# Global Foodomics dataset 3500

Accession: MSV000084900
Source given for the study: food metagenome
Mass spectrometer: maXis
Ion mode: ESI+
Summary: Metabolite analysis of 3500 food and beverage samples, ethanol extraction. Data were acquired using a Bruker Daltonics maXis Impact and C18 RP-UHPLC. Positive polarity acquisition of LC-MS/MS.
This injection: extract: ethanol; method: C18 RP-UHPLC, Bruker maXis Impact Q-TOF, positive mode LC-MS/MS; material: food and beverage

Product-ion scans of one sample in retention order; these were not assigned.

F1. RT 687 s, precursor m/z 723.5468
[148.9950, 2360] [361.2651, 765] [362.2686, 357] [445.2873, 1777] [446.2915, 521] [577.5042, 1035] [578.5209, 438] [579.5170, 352] [587.4544, 378] [597.4808, 1178] [599.4910, 642] [720.5248, 1384] [721.5258, 1445] [723.5464, 10000]

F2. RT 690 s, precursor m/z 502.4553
[135.1135, 426] [222.2204, 1514] [224.2296, 602] [240.2302, 3286] [241.2304, 537] [264.2328, 1282] [282.2386, 370] [348.3307, 352] [484.4466, 528] [485.4542, 1832] [486.4500, 453] [500.4775, 504] [502.4575, 10000]

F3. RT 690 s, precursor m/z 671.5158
[219.1296, 364] [569.4858, 1212] [570.5012, 647] [587.4741, 527] [611.4962, 522] [612.4972, 748] [613.4839, 364] [668.5546, 657] [669.3257, 484] [669.5034, 1376] [671.5151, 10000]

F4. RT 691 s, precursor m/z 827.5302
[283.2596, 1992] [284.2659, 371] [823.6473, 332] [827.5312, 10000]

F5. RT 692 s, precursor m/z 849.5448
[283.2581, 2507] [613.4714, 387] [780.5367, 296] [781.5338, 395] [846.5919, 307] [849.5449, 10000]

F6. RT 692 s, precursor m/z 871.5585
[283.2590, 2178] [284.2604, 391] [525.2732, 295] [784.0115, 775] [784.5192, 476] [871.5582, 10000]

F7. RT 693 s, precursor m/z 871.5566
[133.0829, 383] [283.2594, 3188] [784.0109, 520] [871.5556, 10000]

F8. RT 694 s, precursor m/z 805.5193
[283.2608, 1947] [805.5186, 10000]

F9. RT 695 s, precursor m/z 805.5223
[146.9787, 1732] [283.2590, 2441] [284.2704, 673] [623.4908, 729] [639.4996, 814] [747.4838, 799] [805.5214, 10000]

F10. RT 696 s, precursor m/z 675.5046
[293.2044, 509] [321.2325, 1018] [337.2656, 699] [355.2750, 801] [447.3004, 732] [587.4520, 814] [614.4934, 744] [673.4882, 1171] [673.5349, 598] [675.5081, 10000]

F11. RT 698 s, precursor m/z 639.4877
[303.2296, 265] [337.2703, 697] [338.2760, 509] [339.2744, 247] [359.2531, 479] [636.5097, 294] [639.4859, 10000]

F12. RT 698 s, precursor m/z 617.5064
[95.0838, 956] [135.1140, 978] [161.1302, 1276] [275.2337, 1285] [335.2509, 1425] [337.2665, 3293] [339.2826, 8032] [477.9834, 1074] [539.9938, 1265] [599.5006, 2539] [600.5036, 1307] [614.4747, 2976] [615.4779, 1382] [617.5057, 10000]

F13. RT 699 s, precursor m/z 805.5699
[146.9776, 65] [148.9970, 101] [265.2492, 93] [339.2848, 307] [340.2863, 233] [501.3360, 125] [523.3170, 1671] [524.3229, 512] [525.3234, 113] [604.5289, 65] [639.4794, 80] [640.4984, 54] [747.4881, 83] [805.5701, 10000]

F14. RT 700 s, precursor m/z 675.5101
[293.2041, 1405] [294.2110, 340] [321.2352, 442] [355.2784, 352] [381.2976, 232] [383.3066, 692] [419.2749, 568] [421.2823, 359] [549.4775, 255] [587.4583, 632] [588.4572, 334] [614.4848, 340] [673.5065, 308] [675.5088, 10000]

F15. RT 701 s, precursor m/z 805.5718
[146.9803, 231] [265.2488, 138] [339.2852, 363] [340.2887, 221] [501.3362, 101] [523.3147, 1481] [524.3182, 486] [623.4979, 110] [639.4917, 546] [640.4940, 370] [747.4807, 203] [748.4832, 158] [802.5786, 131] [805.5719, 10000]

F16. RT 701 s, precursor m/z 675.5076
[293.2051, 1031] [321.2361, 1074] [355.2785, 437] [381.2967, 237] [383.3105, 730] [419.2686, 478] [447.3015, 293] [567.4966, 368] [587.4571, 991] [589.4643, 280] [659.4916, 250] [672.5182, 374] [673.5214, 566] [675.5101, 10000]

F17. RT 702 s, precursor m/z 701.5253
[293.2042, 1273] [294.2079, 358] [319.2176, 285] [321.2335, 272] [409.3275, 391] [419.2779, 706] [575.4979, 212] [613.4771, 703] [614.4793, 319] [639.4906, 419] [640.4937, 237] [698.5460, 731] [699.5422, 1882] [701.5237, 10000]

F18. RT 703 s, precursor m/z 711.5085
[125.0173, 327] [299.2293, 214] [333.2358, 637] [334.2361, 137] [609.4794, 6387] [610.4820, 2815] [611.4819, 500] [640.4933, 298] [641.4918, 183] [651.4937, 133] [709.4746, 147] [711.5092, 10000]

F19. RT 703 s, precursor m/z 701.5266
[293.2043, 1176] [319.2155, 338] [409.3271, 561] [418.3108, 515] [419.2723, 798] [421.2769, 259] [575.5016, 295] [576.4910, 299] [613.4767, 454] [614.4860, 309] [698.4413, 378] [698.5377, 1371] [699.5446, 2910] [701.5250, 10000]

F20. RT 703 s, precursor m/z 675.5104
[277.2515, 356] [293.1983, 313] [321.2369, 1042] [322.2388, 374] [355.2785, 386] [356.2849, 325] [383.2997, 446] [405.3002, 331] [447.3079, 407] [587.4601, 635] [588.4661, 298] [589.4703, 313] [673.5252, 486] [675.5101, 10000]

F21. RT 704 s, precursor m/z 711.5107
[299.2304, 718] [333.2357, 1035] [401.2487, 406] [551.3251, 415] [608.3956, 419] [609.4826, 6987] [610.4806, 2529] [611.4919, 1494] [612.5062, 540] [640.5009, 870] [708.5692, 589] [709.4684, 401] [709.5482, 723] [711.5094, 10000]

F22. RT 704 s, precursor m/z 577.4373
[282.2770, 435] [299.2203, 538] [327.2504, 1738] [328.2473, 424] [383.3109, 853] [384.3133, 467] [411.3419, 684] [439.3686, 1554] [461.3526, 1081] [574.5059, 413] [575.4255, 424] [577.4375, 10000]

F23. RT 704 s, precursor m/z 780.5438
[146.9801, 4692] [184.0704, 10000] [465.2325, 306] [575.4985, 1165] [576.4980, 859] [597.4753, 3794] [598.4874, 1183] [599.4861, 515] [721.4673, 2893] [722.4744, 1671] [723.4658, 429] [777.5577, 592] [778.5464, 576] [780.5425, 4626]

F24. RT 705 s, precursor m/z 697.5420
[109.1018, 974] [161.1308, 1087] [208.0568, 917] [293.2022, 1333] [319.2191, 1654] [383.3064, 1843] [409.3204, 1654] [417.3087, 2278] [445.2905, 1144] [593.4902, 1881] [694.5046, 3516] [694.5516, 2722] [695.5159, 8311] [697.5392, 10000]

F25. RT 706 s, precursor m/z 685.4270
[553.3249, 64] [585.4715, 67] [609.3846, 60] [665.4573, 67] [682.5339, 109] [683.4293, 58] [683.5458, 104] [685.4278, 10000]

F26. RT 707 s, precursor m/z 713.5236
[125.0194, 229] [333.2368, 409] [496.2652, 283] [552.3304, 363] [553.3293, 449] [608.3900, 341] [609.3920, 651] [611.4934, 3198] [612.4951, 1179] [613.4983, 418] [665.4527, 679] [666.4637, 230] [711.4186, 309] [713.5253, 10000]

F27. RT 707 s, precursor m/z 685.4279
[553.3275, 51] [609.3922, 67] [685.4281, 10000]

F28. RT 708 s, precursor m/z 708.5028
[439.1974, 1024] [495.2596, 5913] [496.2620, 1770] [497.2665, 346] [551.3213, 7764] [552.3256, 3135] [553.3298, 488] [607.3834, 10000] [608.3879, 4124] [609.3895, 856] [663.4455, 7539] [664.4498, 3633] [665.4492, 942] [708.5028, 326]

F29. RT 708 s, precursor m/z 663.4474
[383.1383, 441] [439.1978, 2942] [440.2005, 809] [495.2603, 10000] [496.2640, 3618] [497.2661, 696] [551.3221, 8076] [552.3262, 3140] [553.3298, 637] [607.3832, 5332] [608.3866, 2271] [609.3881, 417] [663.4448, 2067]

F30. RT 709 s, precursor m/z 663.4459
[383.1346, 594] [439.1983, 3323] [440.2041, 759] [495.2599, 10000] [496.2630, 3362] [497.2679, 550] [551.3226, 6880] [552.3252, 2600] [553.3285, 593] [607.3849, 4446] [608.3868, 1738] [609.3888, 306] [663.4468, 1866]
